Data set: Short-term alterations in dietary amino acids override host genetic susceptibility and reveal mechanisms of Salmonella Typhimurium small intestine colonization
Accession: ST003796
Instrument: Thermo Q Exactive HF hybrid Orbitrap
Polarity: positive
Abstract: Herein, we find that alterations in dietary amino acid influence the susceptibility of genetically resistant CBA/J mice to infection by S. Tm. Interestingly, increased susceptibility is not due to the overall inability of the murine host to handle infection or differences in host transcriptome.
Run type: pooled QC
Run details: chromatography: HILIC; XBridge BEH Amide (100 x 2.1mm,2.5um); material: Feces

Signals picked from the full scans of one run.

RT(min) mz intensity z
8.91 127.039 5.2e5 -
8.91 527.158 2.3e6 1
8.91 189.171 7.8e5 -
8.91 523.206 6.8e5 1
8.91 406.146 6.7e5 1
8.91 472.289 6.0e5 1
8.91 457.241 5.9e5 1
8.91 97.029 4.2e5 -
8.92 305.146 7.5e5 1
8.93 425.239 6.2e5 1
8.93 417.271 6.0e5 -
8.93 663.311 1.6e6 2
8.94 531.314 2.3e6 1
8.94 72.081 9.6e5 -
8.94 89.108 4.7e5 -
8.95 303.203 1.6e6 1
8.95 586.853 4.0e5 2
8.95 476.272 1.7e6 1
8.95 319.125 6.2e5 -
8.96 161.129 2.7e6 1
8.96 375.235 2.3e6 1
8.96 531.289 6.1e5 -
8.96 445.276 4.9e5 -
8.96 144.102 4.4e5 -
8.96 389.167 4.2e5 1
8.96 778.373 4.6e5 -
8.97 389.690 1.1e6 2
8.97 364.121 7.7e5 1
8.99 976.448 4.5e5 1
8.99 489.731 7.0e5 -
9.00 202.071 4.9e5 -
9.00 238.092 2.2e6 1
9.01 118.086 8.3e5 -
9.01 601.367 8.4e5 1
9.01 403.255 7.8e5 -
9.01 410.725 6.7e5 2
9.01 232.082 5.7e5 -
9.02 193.082 1.2e6 1
9.02 361.208 9.3e5 1
9.02 401.178 8.6e5 -
